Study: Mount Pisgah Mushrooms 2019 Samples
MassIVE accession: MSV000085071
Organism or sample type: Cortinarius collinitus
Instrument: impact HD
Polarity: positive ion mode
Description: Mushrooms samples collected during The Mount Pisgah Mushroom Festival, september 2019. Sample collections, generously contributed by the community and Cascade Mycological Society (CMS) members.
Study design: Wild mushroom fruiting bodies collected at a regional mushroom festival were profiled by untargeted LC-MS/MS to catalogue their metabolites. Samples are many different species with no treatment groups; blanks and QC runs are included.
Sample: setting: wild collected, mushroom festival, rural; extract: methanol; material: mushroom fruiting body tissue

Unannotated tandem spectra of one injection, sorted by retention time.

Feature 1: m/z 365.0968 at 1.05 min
m/z           intensidad
===========================
84.0510       0.06
86.0671       0.06
110.0443      0.07
118.0396      0.04
120.0532      0.04
128.0820      0.04
129.0781      0.05
130.0406      0.17
132.0571      0.08
144.0591      0.11
146.0374      0.39
147.0410      0.06
156.0583      0.18
159.0690      0.07
168.0609      0.12
170.0378      0.08
172.0385      0.08
182.0407      0.04
183.0718      0.10
188.0516      0.72
189.0539      0.08
196.0581      0.04
200.1082      0.05
202.0668      0.04
203.0349      0.37
205.0805      0.08
210.0744      0.04
212.0529      0.05
218.0521      0.06
229.0813      0.19
236.1338      0.03
258.0981      0.08
276.1080      0.05
303.1203      0.06
332.1021      0.12
365.0960      1.00

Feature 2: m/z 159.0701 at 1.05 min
m/z           intensidad
===========================
77.0067       0.05
92.0205       0.09
101.0294      0.06
103.0262      0.10
104.0203      0.07
105.0415      0.05
115.0283      0.78
116.0264      0.13
117.0315      1.00
118.0376      0.14
128.0264      0.06
130.0411      0.85
131.0434      0.14
132.0573      0.71
140.0250      0.15
142.0421      0.35
143.0468      0.10
144.0563      0.11
157.0543      0.06
159.0688      0.20

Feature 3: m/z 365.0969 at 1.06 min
m/z           intensidad
===========================
70.0325       0.04
84.0504       0.08
86.0664       0.06
102.0287      0.03
110.0440      0.04
116.0432      0.03
120.0560      0.04
129.0768      0.08
130.0394      0.12
132.0558      0.07
144.0568      0.15
146.0375      0.39
147.0405      0.07
156.0593      0.17
158.9739      0.04
159.0710      0.04
164.0599      0.03
164.0866      0.05
166.0648      0.04
168.0593      0.04
170.0395      0.03
172.0412      0.03
183.0728      0.07
186.0907      0.03
188.0516      0.53
189.0549      0.03
200.1076      0.06
201.1073      0.03
203.0341      0.27
205.0776      0.03
229.0796      0.10
258.1003      0.04
276.1145      0.03
303.1237      0.05
332.1026      0.06
365.0974      1.00

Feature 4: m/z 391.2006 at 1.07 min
m/z           intensidad
===========================
86.0663       0.06
116.0448      0.12
128.0835      0.04
129.0796      0.04
150.0694      0.12
164.0860      0.22
180.0810      0.04
182.0985      0.05
188.0512      0.06
194.0986      0.06
196.0761      0.03
198.0938      0.07
210.0949      0.06
212.1108      0.16
213.1156      0.03
216.1061      0.20
229.1385      0.07
230.1228      1.00
231.1264      0.13
231.1525      0.04
242.0870      0.05
248.1337      0.06
307.1541      0.40
308.1570      0.08
309.1695      0.29
310.1745      0.04
337.1671      0.04
339.1802      0.05
355.1778      0.29
356.1793      0.05
357.1917      0.10
373.1884      0.06
375.2040      0.03

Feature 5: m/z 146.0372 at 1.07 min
m/z           intensidad
===========================
65.0073       0.03
70.0355       0.02
77.0091       0.06
84.0511       0.03
84.9278       0.01
86.0293       0.02
89.0090       0.02
90.0164       0.02
91.0253       0.36
92.0293       0.02
95.0197       0.04
97.9856       0.01
98.0309       0.01
103.0270      0.01
104.0226      0.08
105.0177      0.05
115.0281      0.10
116.0360      0.02
117.0312      0.33
118.0389      0.17
119.0440      0.01
128.0249      0.09
129.0237      0.03
142.0399      0.02
143.0496      0.08
144.0563      0.08
146.0373      1.00

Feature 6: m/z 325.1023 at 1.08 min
m/z           intensidad
===========================
69.0015       0.13
70.0340       0.14
72.0503       0.05
81.0037       0.08
84.0534       0.06
84.9992       1.00
86.0019       0.08
86.0672       0.06
91.0117       0.06
97.0005       0.27
98.9489       0.05
99.0142       0.06
109.0028      0.11
110.0443      0.15
115.0155      0.08
120.0554      0.12
121.0605      0.08
127.0141      0.38
129.0764      0.14
130.0376      0.07
130.0611      0.06
137.0390      0.05
138.0434      0.06
144.0597      0.09
145.0268      0.29
147.0347      0.05
156.0564      0.05
158.9733      0.05
161.0757      0.05
163.0379      0.12
165.0543      0.05
166.0400      0.06
180.0592      0.06
181.0416      0.07
221.0895      0.05
224.1062      0.06

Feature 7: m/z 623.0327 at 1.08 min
m/z           intensidad
===========================
269.9215      0.04
289.9284      0.04
331.9430      0.09
351.9533      0.05
353.9454      0.05
393.9627      0.17
413.9701      0.10
415.9661      0.12
455.9833      0.15
457.9772      0.06
475.9900      0.15
477.9855      0.32
540.0039      0.97
541.0065      0.10
558.0131      0.28
623.0314      1.00

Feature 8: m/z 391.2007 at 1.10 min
m/z           intensidad
===========================
86.0668       0.06
116.0445      0.09
128.0828      0.05
150.0687      0.14
164.0863      0.15
168.0819      0.04
180.0823      0.04
182.0979      0.07
194.0993      0.07
196.1155      0.04
198.0946      0.08
210.0944      0.04
212.1110      0.21
213.1142      0.04
216.1064      0.21
217.1109      0.04
229.1380      0.06
230.1229      1.00
231.1255      0.11
231.1499      0.04
242.0878      0.05
248.1339      0.07
258.1195      0.03
263.1610      0.03
307.1533      0.28
308.1553      0.05
309.1701      0.27
310.1714      0.04
339.1814      0.06
355.1773      0.26
356.1809      0.06
357.1920      0.08
373.1906      0.07
375.2050      0.04

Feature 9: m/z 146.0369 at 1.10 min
m/z           intensidad
===========================
77.0079       0.07
84.0148       0.04
84.0506       0.01
84.9282       0.01
86.0672       0.02
91.0255       0.20
95.0216       0.02
101.0112      0.01
104.0212      0.08
105.0163      0.05
115.0291      0.03
116.0280      0.02
117.0319      0.14
118.0387      0.15
119.0466      0.01
128.0226      0.08
129.0221      0.01
143.0490      0.02
144.0558      0.03
146.0371      1.00

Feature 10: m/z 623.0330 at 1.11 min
m/z           intensidad
===========================
289.9330      0.04
331.9442      0.09
333.9403      0.04
351.9479      0.06
393.9647      0.20
413.9716      0.10
415.9666      0.11
455.9818      0.17
457.9788      0.05
475.9901      0.19
477.9854      0.32
540.0027      0.77
541.0059      0.08
558.0159      0.24
623.0306      1.00

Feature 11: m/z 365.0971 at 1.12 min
m/z           intensidad
===========================
70.0330       0.04
72.0496       0.03
84.0127       0.04
84.0500       0.03
86.0673       0.04
98.9502       0.02
110.0452      0.09
112.0614      0.03
115.0595      0.04
129.0757      0.05
132.0542      0.03
136.0491      0.03
144.0588      0.05
146.0373      0.08
156.0568      0.04
158.9748      0.03
164.0846      0.02
168.0563      0.03
170.0397      0.04
186.0895      0.03
188.0508      0.08
195.0928      0.02
200.1084      0.11
201.1083      0.03
203.0337      0.40
212.1238      0.02
223.1386      0.03
229.0791      0.04
236.1307      0.04
237.1203      0.03
276.1131      0.03
286.1378      0.04
309.1714      0.04
332.0989      0.04
337.1898      0.03
365.0959      1.00

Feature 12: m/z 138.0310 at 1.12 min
m/z           intensidad
===========================
78.0031       0.48
79.0098       0.23
80.0176       0.03
91.0266       0.06
91.9938       0.04
92.0214       0.03
94.0362       0.05
96.0170       0.25
106.0024      0.06
108.0172      0.10
109.0219      0.05
110.0333      0.02
118.8948      0.03
119.0085      0.21
124.0151      0.10
136.0168      0.06
136.0361      0.11
138.0304      1.00

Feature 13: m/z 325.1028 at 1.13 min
m/z           intensidad
===========================
69.0018       0.07
70.0332       0.15
81.0033       0.10
84.0497       0.13
84.9989       1.00
86.0297       0.08
86.0669       0.25
88.0098       0.08
97.0009       0.40
99.0149       0.17
109.0030      0.11
110.0456      0.21
115.0128      0.08
116.0455      0.18
120.0514      0.15
124.0192      0.08
127.0145      0.46
129.0764      0.16
136.0504      0.08
140.0109      0.09
142.0764      0.09
144.0558      0.17
145.0265      0.65
156.0465      0.11
158.0718      0.08
158.9737      0.10
159.0557      0.07
160.9916      0.08
166.0382      0.10
167.0720      0.13
183.1302      0.07
186.1091      0.08
197.0839      0.11
213.0695      0.10
213.1057      0.23
229.1399      0.23

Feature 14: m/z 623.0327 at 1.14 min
m/z           intensidad
===========================
289.9301      0.04
290.9132      0.05
291.9262      0.05
331.9430      0.07
351.9502      0.06
365.0957      0.05
393.9647      0.17
413.9677      0.13
415.9623      0.13
455.9815      0.14
457.9805      0.05
475.9886      0.16
477.9851      0.35
540.0037      0.89
541.0018      0.09
558.0144      0.29
623.0322      1.00

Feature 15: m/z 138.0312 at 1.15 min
m/z           intensidad
===========================
78.0032       0.36
79.0105       0.28
80.0179       0.09
91.9963       0.07
94.0059       0.02
94.0364       0.02
95.0098       0.05
96.0160       0.16
106.0027      0.04
108.0168      0.14
109.0203      0.03
110.0065      0.02
110.0333      0.02
119.0089      0.08
120.0136      0.07
122.0361      0.02
124.0149      0.12
136.0172      0.04
136.0379      0.11
138.0309      1.00

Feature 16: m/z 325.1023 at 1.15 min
m/z           intensidad
===========================
69.0024       0.06
70.0340       0.10
84.0521       0.21
84.9988       1.00
86.0676       0.18
96.0517       0.06
97.0000       0.28
98.9465       0.10
100.9965      0.08
103.0134      0.06
107.0217      0.07
109.0013      0.25
110.0441      0.12
115.0115      0.09
120.0248      0.06
120.0557      0.23
127.0149      0.40
128.0477      0.06
129.0782      0.16
132.0584      0.09
134.0354      0.05
138.0330      0.05
144.0574      0.08
145.0258      0.38
156.0522      0.09
157.0860      0.05
158.9758      0.11
164.0474      0.09
166.0397      0.06
176.0470      0.06
197.0864      0.07
211.1242      0.06
229.1368      0.16
232.1246      0.06
263.0722      0.06
268.1268      0.06

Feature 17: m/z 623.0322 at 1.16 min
m/z           intensidad
===========================
289.9304      0.04
331.9445      0.08
351.9521      0.06
393.9641      0.16
413.9706      0.12
415.9670      0.11
455.9836      0.17
457.9790      0.05
475.9904      0.15
477.9854      0.33
478.9825      0.04
540.0038      0.90
541.0046      0.10
558.0140      0.31
623.0312      1.00

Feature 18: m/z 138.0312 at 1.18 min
m/z           intensidad
===========================
78.0031       0.44
79.0114       0.16
80.0172       0.07
82.0352       0.02
91.9961       0.06
92.0213       0.02
93.0295       0.02
94.0107       0.05
94.0378       0.02
96.0156       0.20
108.0175      0.12
111.0059      0.02
119.0086      0.12
120.0146      0.03
124.0142      0.16
136.0163      0.03
136.0363      0.10
138.0313      1.00

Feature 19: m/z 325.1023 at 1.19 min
m/z           intensidad
===========================
69.0004       0.07
70.0330       0.26
84.0513       0.26
84.9983       1.00
86.0681       0.14
91.0086       0.13
97.0001       0.37
98.0316       0.13
98.9495       0.09
99.0143       0.07
109.0027      0.19
110.0436      0.21
113.0451      0.07
115.0136      0.13
120.0561      0.25
127.0138      0.59
129.0819      0.11
130.0814      0.07
132.0769      0.07
144.0559      0.14
145.0261      0.17
147.0558      0.09
156.0551      0.11
158.9757      0.10
163.0373      0.12
166.0406      0.07
167.0958      0.08
175.0984      0.10
176.0515      0.09
179.0909      0.10
195.0652      0.09
209.0889      0.09
213.1015      0.11
229.1387      0.12
264.1013      0.09
280.1510      0.07

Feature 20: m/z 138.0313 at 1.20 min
m/z           intensidad
===========================
78.0032       0.54
79.0109       0.35
80.0181       0.07
91.9968       0.02
95.0097       0.03
96.0154       0.15
97.0183       0.02
106.0027      0.03
108.0180      0.12
109.0234      0.03
110.0340      0.02
119.0088      0.18
120.0181      0.02
124.0135      0.12
136.0147      0.02
136.0376      0.14
138.0312      1.00

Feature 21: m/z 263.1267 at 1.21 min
m/z           intensidad
===========================
70.0337       0.65
72.0493       0.16
84.0131       0.20
84.0506       0.22
86.0289       0.08
86.0669       0.82
98.9540       0.09
103.0269      0.24
104.0264      0.11
110.0426      0.24
118.0388      0.43
120.0549      1.00
121.0575      0.11
128.9620      0.07
130.0389      0.23
132.0564      0.29
133.0104      0.11
136.0526      0.10
136.9064      0.07
142.0416      0.23
143.0616      0.08
144.0586      0.41
145.0594      0.08
145.0780      0.07
146.0361      0.43
150.0365      0.08
156.0545      0.14
159.0696      0.36
160.0565      0.11
166.1014      0.07
170.0402      0.43
171.0714      0.07
172.0539      0.07
188.0506      0.45
198.0918      0.13
220.0778      0.06

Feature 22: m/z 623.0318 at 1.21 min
m/z           intensidad
===========================
289.9318      0.05
291.9275      0.04
331.9430      0.08
351.9521      0.07
365.0984      0.04
393.9641      0.15
413.9707      0.14
415.9646      0.11
455.9828      0.14
457.9780      0.05
475.9884      0.16
477.9846      0.32
540.0035      0.83
541.0052      0.07
558.0144      0.25
623.0312      1.00

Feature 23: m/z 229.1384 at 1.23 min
m/z           intensidad
===========================
70.0332       0.37
72.0492       0.24
86.0671       0.48
87.0685       0.03
116.0444      1.00
183.0724      0.05
196.0896      0.05

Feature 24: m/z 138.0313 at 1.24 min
m/z           intensidad
===========================
78.0032       0.46
79.0112       0.23
80.0185       0.05
91.9940       0.02
92.0177       0.02
94.0374       0.02
95.0085       0.02
96.0157       0.11
106.0015      0.07
108.0182      0.11
109.0229      0.06
110.0331      0.02
111.0054      0.02
119.0108      0.10
120.0163      0.02
124.0146      0.08
136.0155      0.02
136.0384      0.04
138.0314      1.00

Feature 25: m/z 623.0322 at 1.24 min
m/z           intensidad
===========================
291.9265      0.04
331.9451      0.07
351.9531      0.05
353.9442      0.04
365.0955      0.04
393.9615      0.15
413.9702      0.15
415.9649      0.09
455.9836      0.14
457.9764      0.06
475.9897      0.13
477.9846      0.32
540.0022      0.81
541.0062      0.08
558.0161      0.25
623.0311      1.00

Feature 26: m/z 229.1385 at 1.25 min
m/z           intensidad
===========================
70.0331       0.43
72.0495       0.37
84.0520       0.06
86.0672       0.51
116.0445      1.00
117.0485      0.04
123.0548      0.03
183.0698      0.04
196.0885      0.05

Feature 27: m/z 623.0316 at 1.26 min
m/z           intensidad
===========================
289.9316      0.05
331.9442      0.06
351.9494      0.05
393.9634      0.19
413.9707      0.12
415.9648      0.09
455.9812      0.11
457.9771      0.04
475.9894      0.16
477.9854      0.32
540.0038      0.82
541.0075      0.09
558.0146      0.26
623.0318      1.00

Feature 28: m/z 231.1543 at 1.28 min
m/z           intensidad
===========================
70.0334       0.37
71.0366       0.03
72.0494       0.83
84.0512       0.04
86.0670       0.63
98.9481       0.06
116.0446      1.00
117.0456      0.04
132.0779      0.06
183.0720      0.04
229.0836      0.03

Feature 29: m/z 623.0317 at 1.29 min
m/z           intensidad
===========================
287.9366      0.04
289.9306      0.06
331.9409      0.08
351.9496      0.05
353.9472      0.05
365.0954      0.04
393.9638      0.19
413.9700      0.12
415.9679      0.12
455.9824      0.16
457.9797      0.07
475.9886      0.20
477.9861      0.33
540.0033      0.90
541.0055      0.06
558.0127      0.27
623.0310      1.00

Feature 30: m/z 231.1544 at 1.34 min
m/z           intensidad
===========================
70.0342       0.28
72.0494       1.00
73.0540       0.06
86.0670       0.40
98.9474       0.07
116.0447      0.54
158.9755      0.03
176.9903      0.03
183.0719      0.04

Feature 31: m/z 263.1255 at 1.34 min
m/z           intensidad
===========================
70.0339       0.76
72.0483       0.15
84.0142       0.06
84.0516       0.23
86.0675       0.23
98.9489       0.10
105.0436      0.08
110.0452      0.40
116.0440      0.16
117.0430      0.07
118.0379      0.29
119.0446      0.08
120.0557      1.00
121.0579      0.06
122.0406      0.06
130.0414      0.07
130.9792      0.14
132.0578      0.24
137.0347      0.07
142.0411      0.13
143.0497      0.08
144.0570      0.28
146.0363      0.69
147.0421      0.13
148.9974      0.06
156.0508      0.06
159.0698      0.10
164.0488      0.07
168.0635      0.07
170.0383      0.35
180.0842      0.06
188.0512      0.38
189.0512      0.09
198.0910      0.08
231.0017      0.08
263.1238      0.11

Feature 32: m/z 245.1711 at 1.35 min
m/z           intensidad
===========================
69.0028       0.06
69.0384       0.09
84.0152       0.20
84.0490       0.23
86.0667       1.00
97.0111       0.06
98.0317       0.08
102.0625      0.07
103.0281      0.09
105.0416      0.07
109.9964      0.05
112.0230      0.09
113.0085      0.05
116.0439      0.06
118.0383      0.29
129.0771      0.21
130.9901      0.07
132.0589      0.08
138.0352      0.06
141.0765      0.08
142.0427      0.08
143.0500      0.07
144.0569      0.20
145.0666      0.05
146.0376      0.50
147.0406      0.11
147.0890      0.07
155.0520      0.06
169.0697      0.07
170.0406      0.13
175.0163      0.05
184.0486      0.06
188.0545      0.16
197.1132      0.06
201.0847      0.08
202.0847      0.10

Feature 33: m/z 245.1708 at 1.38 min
m/z           intensidad
===========================
70.0332       0.05
84.0151       0.21
84.0518       0.27
84.9981       0.05
86.0672       1.00
87.0739       0.05
96.0152       0.06
107.0580      0.07
110.0446      0.13
112.0244      0.08
113.0094      0.05
117.0468      0.08
118.0399      0.22
119.0194      0.05
120.0578      0.12
128.0361      0.09
129.0782      0.09
130.0407      0.08
130.0684      0.06
132.0774      0.06
135.0564      0.05
143.0489      0.06
144.0582      0.21
145.0285      0.08
146.0368      0.65
147.0407      0.08
151.0509      0.05
152.9970      0.06
162.0674      0.05
170.0379      0.14
188.0514      0.22
189.0845      0.08
201.0827      0.14
227.0628      0.06
228.0957      0.05

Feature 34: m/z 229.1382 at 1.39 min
m/z           intensidad
===========================
70.0340       0.48
72.0496       0.25
73.0522       0.04
84.0154       0.27
84.0538       0.05
85.0146       0.05
86.0672       0.37
91.0259       0.06
95.0546       0.05
98.9447       0.04
100.0830      0.06
105.0423      0.07
107.0567      0.07
110.0435      0.10
116.0450      1.00
117.0463      0.08
120.0573      0.04
130.0254      0.31
132.0566      0.04
136.9077      0.04
139.0995      0.04
139.9830      0.05
141.0793      0.04
143.0491      0.05
146.0335      0.05
156.0556      0.08
156.0816      0.04
158.0703      0.10
160.9863      0.04
167.0667      0.05
175.0989      0.04
182.0844      0.06
183.0706      0.09
183.1276      0.05
185.0884      0.05
212.1116      0.07

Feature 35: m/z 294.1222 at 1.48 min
m/z           intensidad
===========================
84.0158       0.14
84.0492       0.13
86.0664       0.28
91.0247       0.26
103.0268      0.18
110.0449      0.28
111.0208      0.09
119.0473      0.34
120.0551      0.70
128.0462      0.12
129.0329      0.10
129.0742      0.21
130.0423      0.12
136.0506      0.31
144.0603      0.25
146.0369      0.55
151.0527      0.08
156.0538      0.11
157.0582      0.09
158.0614      0.12
159.0674      0.14
168.0558      0.10
170.0760      0.72
171.0795      0.10
184.0914      0.20
188.0518      1.00
188.0884      0.08
189.0550      0.11
208.1017      0.10
212.0895      0.38
213.0401      0.10
230.1008      0.82
231.1047      0.16
248.1126      0.58
249.1156      0.13
276.1310      0.10

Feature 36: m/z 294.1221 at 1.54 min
m/z           intensidad
===========================
84.0164       0.08
84.0513       0.10
91.0267       0.12
103.0266      0.19
110.0431      0.15
118.0387      0.23
119.0471      0.25
120.0551      0.87
121.0589      0.09
128.0447      0.10
129.0296      0.09
129.0810      0.13
130.0418      0.12
131.0614      0.10
132.0572      0.15
136.0501      0.13
144.0578      0.17
146.0372      0.77
156.0578      0.08
158.0744      0.09
159.0702      0.16
166.0629      0.07
170.0755      0.48
171.0799      0.12
184.0928      0.23
186.0748      0.11
188.0517      0.77
188.0869      0.11
189.0539      0.07
202.1041      0.15
205.0750      0.07
212.0895      0.35
230.1015      1.00
231.1011      0.08
248.1120      0.40
249.1129      0.10

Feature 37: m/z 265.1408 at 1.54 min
m/z           intensidad
===========================
70.0354       0.06
72.0485       0.16
84.0137       0.04
84.0498       0.08
86.0689       0.05
98.9472       0.11
103.0276      0.12
105.0400      0.06
110.0438      0.23
116.0433      0.12
119.0453      0.12
120.0551      1.00
121.0574      0.09
122.0379      0.04
129.0789      0.07
130.9782      0.11
131.0474      0.04
132.0571      0.06
136.0376      0.27
146.0382      0.10
147.0536      0.05
149.0838      0.08
159.0924      0.05
160.0173      0.05
160.0681      0.04
164.0541      0.04
166.0650      0.08
169.1173      0.04
170.0435      0.04
173.0487      0.05
175.0966      0.07
180.0810      0.04
186.0656      0.04
189.0537      0.05
220.0803      0.19
221.0733      0.06

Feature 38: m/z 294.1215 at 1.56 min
m/z           intensidad
===========================
79.0234       0.08
84.0150       0.11
91.0252       0.12
103.0264      0.15
105.0433      0.10
110.0409      0.07
118.0380      0.15
119.0479      0.21
120.0548      0.42
121.0570      0.07
128.0441      0.10
129.0777      0.11
130.0413      0.16
131.0241      0.11
132.0567      0.21
136.0513      0.33
144.0580      0.19
146.0378      0.73
156.0568      0.12
159.0694      0.16
170.0376      0.08
170.0753      0.73
171.0755      0.10
175.0984      0.08
181.0503      0.07
184.0569      0.07
184.0925      0.32
188.0520      1.00
188.0879      0.09
189.0521      0.10
202.1046      0.11
205.0784      0.12
212.0898      0.39
230.1021      0.96
231.1037      0.15
248.1135      0.48

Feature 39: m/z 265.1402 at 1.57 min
m/z           intensidad
===========================
70.0326       0.07
72.0490       0.11
86.0673       0.06
91.0280       0.04
98.9479       0.04
103.0274      0.06
105.0399      0.03
107.0234      0.04
110.0435      0.06
116.0434      0.09
118.0395      0.07
119.0467      0.15
120.0558      1.00
121.0580      0.05
129.0438      0.03
129.0782      0.07
130.9772      0.05
136.0372      0.31
146.0454      0.05
147.0375      0.03
147.0572      0.06
147.0943      0.04
149.0844      0.11
156.0564      0.06
158.9726      0.05
160.0157      0.03
161.0353      0.04
170.0577      0.04
175.0542      0.03
181.0764      0.04
186.0775      0.03
188.0516      0.07
189.0570      0.09
220.0812      0.09
221.0835      0.04
222.0825      0.05

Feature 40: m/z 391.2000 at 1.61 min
m/z           intensidad
===========================
84.0515       0.05
86.0677       0.04
96.0167       0.03
116.0452      0.09
128.0822      0.03
129.0793      0.06
150.0696      0.07
164.0858      0.09
182.0971      0.04
194.0988      0.06
198.0955      0.06
210.0981      0.03
212.1104      0.16
213.1182      0.05
216.1051      0.08
229.1380      0.05
230.1223      1.00
231.1263      0.11
242.0890      0.04
248.1334      0.06
307.1539      0.32
308.1554      0.06
309.1697      0.14
337.1628      0.03
339.1853      0.04
355.1767      0.23
356.1810      0.05
357.1905      0.03
373.1874      0.07
